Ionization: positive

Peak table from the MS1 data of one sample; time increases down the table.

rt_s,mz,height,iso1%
5,145.930,3.4e1,-
10,186.955,4.6e1,-
10,145.927,3.6e1,-
10,143.960,3.3e1,-
11,143.957,3.7e1,-
12,158.001,7.0e1,-
25,117.935,4.1e1,-
26,143.959,3.8e1,-
28,145.931,4.2e1,-
35,186.955,3.5e1,-
38,145.926,3.4e1,-
39,117.933,3.6e1,-
40,112.111,6.5e1,-
42,129.138,6.9e1,-
43,151.035,1.2e2,-
43,656.854,1.2e2,-
43,540.869,1.2e2,-
43,201.973,1.0e2,-
43,670.827,8.8e1,-
43,672.826,8.6e1,46
43,383.925,7.3e1,-
43,100.024,6.3e1,-
43,313.912,5.8e1,-
43,267.928,5.4e1,-
43,105.002,4.7e1,-
43,512.871,3.2e1,-
43,640.874,1.3e2,-
43,328.892,1.1e2,-
43,202.968,1.1e2,-
43,638.872,1.1e2,-
43,654.850,1.0e2,68
43,428.891,1.0e2,-
43,184.959,1.0e2,-
43,183.964,9.7e1,-
43,427.892,9.1e1,-
43,384.918,8.9e1,-
43,149.953,8.5e1,-
43,639.875,8.0e1,-
43,314.918,7.8e1,-
43,238.881,7.5e1,-
43,542.871,6.9e1,-
43,410.917,6.8e1,-
43,444.867,6.4e1,-
43,123.039,6.3e1,-
43,415.870,6.2e1,-
43,657.844,5.9e1,-
43,151.950,5.2e1,-
43,110.264,4.3e1,-
43,130.016,3.9e1,-
43,105.963,3.7e1,-
43,152.033,3.6e1,-
43,115.988,3.5e1,-
43,153.949,3.4e1,-
43,110.311,3.4e1,-
44,114.987,1.4e2,-
44,263.933,1.0e2,-
44,398.896,1.0e2,-
44,239.964,9.1e1,-
44,268.942,8.5e1,-
44,443.870,6.7e1,-
44,132.998,4.7e1,-
44,344.864,3.7e1,-
44,265.929,6.7e1,-
44,230.886,4.5e1,-
45,132.133,3.9e1,-
47,636.637,1.5e2,-
47,1221.381,9.0e1,-
48,1128.411,1.3e2,-
48,462.760,1.3e2,-
48,694.672,1.2e2,-
48,1290.351,1.1e2,-
48,207.890,1.1e2,-
48,780.626,9.0e1,-
48,1007.500,8.1e1,-
48,210.884,7.5e1,-
50,222.025,1.3e2,-
50,381.072,1.3e2,-
51,258.107,1.1e2,-
51,104.356,1.1e2,-
51,105.111,1.0e2,-
52,102.055,6.6e1,-
52,252.012,3.3e1,-
52,159.074,1.4e2,-
54,176.105,4.5e1,-
54,115.085,3.5e1,-
54,157.094,3.4e1,-
54,605.013,4.8e1,-
55,1138.188,1.2e2,-
56,103.020,1.5e2,-
56,378.042,1.4e2,-
56,774.085,1.4e2,-
56,325.104,1.3e2,-
56,695.069,1.3e2,-
56,256.078,1.0e2,-
56,570.101,6.8e1,-
56,758.113,6.7e1,-
56,776.086,4.9e1,-
56,563.049,3.6e1,-
56,522.197,3.6e1,-
56,336.045,1.5e2,-
56,184.027,1.5e2,-
56,482.098,1.3e2,-
56,820.065,1.2e2,-
56,127.039,9.8e1,-
56,124.040,8.8e1,-
56,177.038,8.4e1,-
56,598.144,7.7e1,-
56,145.048,6.6e1,-
56,141.017,6.5e1,-
56,163.059,6.5e1,-
56,659.087,5.3e1,-
56,759.097,4.5e1,-
56,129.018,3.9e1,-
57,303.027,7.3e1,-
57,365.099,6.1e1,-
57,476.151,5.4e1,-
57,798.077,4.7e1,-
57,115.038,4.5e1,-
57,189.035,4.3e1,-
57,779.018,3.3e1,-
57,773.072,3.3e1,-
58,130.085,8.5e1,-
58,455.954,7.5e1,-
58,517.004,4.5e1,-
59,277.026,1.1e2,-
60,118.084,9.2e1,-
60,460.193,3.9e1,-
60,495.003,3.7e1,-
60,431.960,3.7e1,-
60,495.011,4.6e1,-
61,230.988,7.3e1,-
63,118.029,4.1e1,-
64,336.050,4.5e1,-
64,431.964,6.8e1,-
64,148.057,3.3e1,-
65,430.961,4.1e1,-
66,129.020,3.5e1,-
68,277.026,6.2e1,-
68,543.122,7.5e1,19
68,157.012,3.9e1,-
71,179.044,1.1e2,-
71,233.054,4.8e1,-
71,310.084,8.9e1,-
71,346.042,4.6e1,-
72,157.009,3.5e1,-
73,229.950,5.0e1,-
73,340.072,4.5e1,-
74,177.037,8.6e1,-
74,141.016,8.2e1,-
74,129.016,3.2e1,-
75,256.079,5.9e1,-
75,124.038,5.5e1,-
77,769.073,7.1e1,-
77,461.987,1.4e2,15
77,384.031,9.7e1,-
77,541.112,8.1e1,-
77,651.159,7.1e1,-
77,940.943,6.2e1,-
77,424.031,5.0e1,-
77,499.945,4.8e1,-
77,476.943,4.6e1,-
77,770.087,3.6e1,-
78,939.934,3.4e1,-
79,189.035,3.8e1,-
82,263.009,4.7e1,-
83,169.033,3.3e1,-
83,130.965,3.2e1,-
84,158.001,3.6e1,-
85,277.027,1.4e2,-
86,150.056,1.1e2,18
86,133.029,7.3e1,-
86,346.040,5.8e1,-
88,162.019,1.3e2,10
88,362.006,5.4e1,-
88,668.077,4.9e1,-
89,615.165,1.5e2,25
89,308.514,1.0e2,-
89,340.074,1.0e2,-
89,308.591,5.4e1,-
89,291.063,4.4e1,-
89,290.074,3.5e1,-
89,251.063,4.7e1,-
91,141.957,1.4e2,-
91,524.053,4.4e1,-
92,428.027,4.3e1,-
92,158.000,5.2e1,-
92,231.094,3.5e1,-
97,145.930,3.2e1,-
100,117.018,3.2e1,-
100,298.008,8.7e1,-
100,285.933,7.2e1,-
101,277.030,8.6e1,-
101,215.940,4.3e1,-
101,164.072,3.6e1,-
101,256.963,8.2e1,-
102,228.964,1.4e2,-
103,228.007,5.9e1,-
107,277.058,5.6e1,-
108,130.048,5.5e1,-
111,309.019,4.2e1,-
